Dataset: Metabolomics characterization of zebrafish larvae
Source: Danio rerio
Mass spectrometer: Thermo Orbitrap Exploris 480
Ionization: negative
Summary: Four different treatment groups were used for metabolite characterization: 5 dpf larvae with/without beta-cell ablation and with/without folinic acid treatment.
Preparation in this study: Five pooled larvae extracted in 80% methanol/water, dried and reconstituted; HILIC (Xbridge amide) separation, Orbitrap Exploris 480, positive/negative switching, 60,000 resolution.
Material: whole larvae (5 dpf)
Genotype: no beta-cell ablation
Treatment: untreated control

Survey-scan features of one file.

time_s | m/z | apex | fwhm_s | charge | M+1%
568 | 582.980 | 2.3e5 | 6 | 1 | 13
568 | 141.009 | 2.3e5 | 11 | - | -
568 | 456.972 | 2.1e5 | 9 | - | -
568 | 442.992 | 1.7e5 | 8 | - | -
568 | 664.983 | 1.6e5 | 5 | - | -
568 | 538.975 | 1.5e5 | 7 | - | -
568 | 303.982 | 1.5e5 | 8 | - | -
568 | 248.997 | 1.4e5 | 9 | - | -
568 | 210.000 | 1.4e5 | 9 | - | -
568 | 568.964 | 1.4e5 | 7 | 1 | 17
568 | 110.981 | 1.3e5 | 9 | - | -
568 | 308.979 | 1.1e5 | 9 | - | -
568 | 346.974 | 1.1e5 | 4 | - | -
568 | 508.964 | 8.9e4 | 6 | - | -
568 | 273.992 | 8.9e4 | 8 | - | -
568 | 650.967 | 8.8e4 | 8 | - | -
568 | 732.971 | 7.1e4 | 5 | - | -
568 | 299.006 | 6.2e4 | 15 | - | -
568 | 426.962 | 6.0e4 | 9 | - | -
568 | 552.990 | 4.1e5 | 7 | - | -
568 | 113.981 | 3.0e5 | 7 | - | -
568 | 649.009 | 3.0e5 | 7 | - | -
568 | 634.993 | 2.4e5 | 7 | - | -
568 | 307.028 | 1.9e5 | 7 | - | -
568 | 93.009 | 1.8e5 | 26 | - | -
568 | 731.012 | 1.3e5 | 7 | - | -
568 | 385.985 | 1.0e5 | 8 | - | -
568 | 487.003 | 1.0e5 | 7 | - | -
568 | 413.003 | 8.4e4 | 8 | - | -
568 | 672.970 | 6.1e4 | 7 | - | -
568 | 195.984 | 5.9e4 | 7 | - | -
568 | 359.999 | 5.4e4 | 9 | - | -
569 | 634.038 | 6.9e4 | 5 | - | -
569 | 452.014 | 6.2e4 | 7 | - | -
569 | 375.015 | 6.2e4 | 8 | - | -
570 | 99.006 | 3.9e5 | 13 | - | -
570 | 370.011 | 1.6e5 | 7 | - | -
570 | 509.021 | 9.3e4 | 7 | - | -
570 | 590.966 | 7.1e4 | 8 | - | -
570 | 656.996 | 5.8e4 | 5 | - | -
570 | 262.976 | 1.0e5 | 9 | - | -
570 | 492.990 | 9.5e4 | 7 | - | -
570 | 390.983 | 7.4e4 | 9 | - | -
570 | 396.971 | 6.5e4 | 7 | - | -
571 | 185.043 | 6.4e5 | 14 | - | -
571 | 567.006 | 6.1e5 | 7 | 1 | 16
571 | 206.005 | 5.6e5 | 9 | 1 | 6
571 | 633.035 | 4.6e5 | 6 | - | -
571 | 345.016 | 4.5e5 | 8 | 1 | 10
571 | 181.009 | 4.4e5 | 9 | - | -
571 | 440.998 | 4.3e5 | 7 | 1 | 13
571 | 263.012 | 4.2e5 | 8 | - | -
571 | 288.008 | 4.1e5 | 7 | 1 | 7
571 | 194.989 | 3.3e5 | 12 | - | -
571 | 619.020 | 2.9e5 | 7 | 1 | 25
571 | 427.019 | 2.6e5 | 7 | - | -
571 | 523.001 | 2.3e5 | 7 | - | -
571 | 265.075 | 2.2e5 | 11 | - | -
571 | 331.000 | 2.0e5 | 6 | - | -
571 | 486.007 | 1.7e5 | 7 | - | -
571 | 282.958 | 1.6e5 | 8 | - | -
571 | 701.023 | 1.6e5 | 6 | - | -
571 | 410.987 | 1.6e5 | 7 | - | -
571 | 715.038 | 1.6e5 | 6 | - | -
571 | 605.004 | 1.4e5 | 6 | - | -
571 | 716.997 | 1.3e5 | 7 | - | -
571 | 344.979 | 1.3e5 | 9 | - | -
571 | 260.976 | 1.3e5 | 12 | - | -
571 | 431.052 | 1.2e5 | 7 | - | -
571 | 574.993 | 1.2e5 | 6 | - | -
571 | 620.978 | 1.1e5 | 7 | - | -
571 | 524.996 | 1.0e5 | 6 | - | -
571 | 307.985 | 9.7e4 | 9 | - | -
571 | 687.006 | 9.4e4 | 5 | - | -
571 | 428.977 | 9.3e4 | 7 | - | -
571 | 292.002 | 9.2e4 | 9 | - | -
571 | 472.987 | 8.4e4 | 7 | - | -
571 | 650.012 | 8.3e4 | 3 | - | -
571 | 426.982 | 8.3e4 | 9 | - | -
571 | 191.989 | 8.2e4 | 8 | - | -
571 | 335.034 | 7.8e4 | 9 | - | -
571 | 495.006 | 7.5e4 | 3 | - | -
571 | 478.975 | 7.5e4 | 6 | - | -
571 | 553.993 | 7.5e4 | 7 | - | -
571 | 658.954 | 7.4e4 | 7 | - | -
571 | 494.949 | 6.9e4 | 7 | - | -
571 | 485.024 | 6.8e4 | 5 | - | -
571 | 298.932 | 6.4e4 | 10 | - | -
571 | 246.981 | 6.4e4 | 8 | - | -
572 | 106.041 | 2.4e5 | 6 | - | -
572 | 267.046 | 1.6e5 | 9 | - | -
572 | 98.025 | 1.5e5 | 15 | - | -
572 | 236.065 | 1.1e5 | 14 | - | -
572 | 92.025 | 9.5e4 | 9 | - | -
572 | 91.030 | 8.8e4 | 9 | - | -
572 | 113.036 | 8.4e4 | 3 | - | -
572 | 364.961 | 8.3e4 | 7 | - | -
572 | 355.995 | 7.9e4 | 8 | - | -
572 | 84.009 | 7.7e4 | 4 | - | -
572 | 508.986 | 6.7e4 | 7 | - | -
572 | 268.942 | 5.9e4 | 8 | - | -
572 | 253.031 | 5.3e4 | 11 | - | -
572 | 349.049 | 1.4e5 | 9 | - | -
573 | 141.024 | 2.2e5 | 5 | - | -
573 | 168.028 | 9.7e4 | 12 | - | -
573 | 186.046 | 5.5e4 | 10 | - | -
574 | 166.994 | 8.7e4 | 14 | - | -
574 | 84.991 | 8.1e4 | 8 | - | -
574 | 126.965 | 2.5e5 | 60 | - | -
574 | 202.091 | 5.8e4 | 9 | - | -
575 | 221.031 | 1.8e5 | 7 | - | -
576 | 165.023 | 6.8e4 | 7 | - | -
576 | 85.004 | 4.9e5 | 3 | - | -
576 | 171.027 | 2.4e5 | 10 | - | -
578 | 96.970 | 5.2e5 | 5 | - | -
578 | 164.957 | 5.4e4 | 23 | - | -
578 | 134.047 | 1.5e5 | 9 | - | -
578 | 128.960 | 1.1e5 | 21 | - | -
581 | 194.947 | 7.6e4 | 33 | - | -
582 | 112.986 | 3.0e5 | 5 | - | -
584 | 120.032 | 1.9e5 | 9 | - | -
586 | 119.035 | 3.1e5 | 8 | - | -
586 | 75.009 | 1.2e5 | 5 | - | -
586 | 95.025 | 9.6e4 | 198 | - | -
588 | 142.975 | 4.1e5 | 16 | - | -
589 | 85.004 | 4.9e5 | 6 | - | -
589 | 98.025 | 8.7e4 | 5 | - | -
591 | 85.004 | 5.7e5 | 6 | - | -
591 | 121.030 | 2.7e5 | 3 | - | -
591 | 116.929 | 1.8e5 | 12 | - | -
591 | 75.009 | 1.2e5 | 10 | - | -
591 | 94.981 | 9.2e4 | 13 | - | -
593 | 126.965 | 2.1e5 | 7 | - | -
594 | 120.032 | 1.6e5 | 7 | - | -
596 | 96.970 | 5.6e5 | 20 | - | -
596 | 116.929 | 2.5e5 | 7 | - | -
596 | 94.981 | 1.1e5 | 12 | - | -
596 | 78.959 | 5.8e4 | 47 | - | -
597 | 126.965 | 1.8e5 | 4 | - | -
599 | 112.986 | 2.2e5 | 7 | - | -
600 | 75.009 | 9.2e4 | 5 | - | -
601 | 96.970 | 5.4e5 | 27 | - | -
601 | 88.004 | 1.1e5 | 7 | - | -
606 | 126.965 | 2.4e5 | 24 | - | -
606 | 202.090 | 5.3e4 | 10 | - | -
606 | 112.986 | 2.1e5 | 19 | - | -
606 | 120.032 | 1.9e5 | 15 | - | -
607 | 85.004 | 5.3e5 | 9 | - | -
607 | 116.929 | 2.5e5 | 11 | - | -
607 | 102.020 | 8.9e4 | 28 | - | -
608 | 88.004 | 1.2e5 | 6 | - | -
609 | 94.981 | 1.0e5 | 10 | - | -
613 | 116.929 | 3.1e5 | 8 | - | -
614 | 85.004 | 5.1e5 | 4 | - | -
614 | 75.009 | 1.1e5 | 15 | - | -
616 | 119.035 | 2.9e5 | 39 | - | -
616 | 120.032 | 2.0e5 | 11 | - | -
619 | 103.015 | 1.2e5 | 8 | - | -
619 | 85.004 | 5.9e5 | 5 | - | -
619 | 106.041 | 1.1e5 | 20 | - | -
620 | 116.929 | 3.2e5 | 4 | - | -
622 | 133.014 | 1.7e5 | 41 | - | -
626 | 83.025 | 2.4e5 | 7 | - | -
626 | 98.025 | 1.1e5 | 11 | - | -
626 | 109.041 | 7.2e4 | 6 | - | -
627 | 88.004 | 1.4e5 | 5 | - | -
631 | 88.004 | 1.1e5 | 4 | - | -
632 | 133.014 | 1.7e5 | 8 | - | -
634 | 75.009 | 1.8e5 | 15 | - | -
636 | 112.986 | 3.4e5 | 2 | - | -
636 | 103.015 | 1.6e5 | 17 | - | -
636 | 88.004 | 1.1e5 | 112 | - | -
637 | 124.002 | 3.4e5 | 12 | - | -
637 | 201.136 | 5.8e4 | 10 | - | -
637 | 116.929 | 5.8e5 | 11 | - | -
637 | 112.986 | 4.2e5 | 13 | - | -
637 | 120.032 | 2.4e5 | 7 | 1 | 11
637 | 142.975 | 2.2e5 | 29 | - | -
637 | 152.109 | 2.0e5 | 11 | - | -
637 | 137.028 | 1.5e5 | 39 | - | -
637 | 112.052 | 1.3e5 | 60 | - | -
637 | 235.115 | 1.2e5 | 9 | - | -
637 | 156.001 | 1.2e5 | 86 | - | -
637 | 119.017 | 1.1e5 | 39 | - | -
637 | 314.930 | 9.8e4 | 66 | - | -
637 | 78.959 | 9.1e4 | 36 | - | -
637 | 256.961 | 5.5e4 | 34 | - | -
638 | 221.031 | 8.2e4 | 23 | - | -
639 | 99.009 | 7.0e4 | 115 | - | -
640 | 174.947 | 1.7e5 | 49 | - | -
640 | 227.101 | 1.2e5 | 11 | - | -
640 | 505.989 | 1.1e5 | 43 | 1 | 22
640 | 213.086 | 5.7e4 | 10 | - | -
640 | 133.014 | 5.8e5 | 11 | - | -
640 | 270.003 | 1.4e5 | 20 | 1 | 11
640 | 147.030 | 1.1e5 | 46 | - | -
640 | 179.056 | 8.8e4 | 35 | - | -
640 | 196.054 | 6.8e4 | 47 | - | -
640 | 109.986 | 6.3e4 | 55 | - | -
640 | 345.009 | 5.5e4 | 29 | - | -
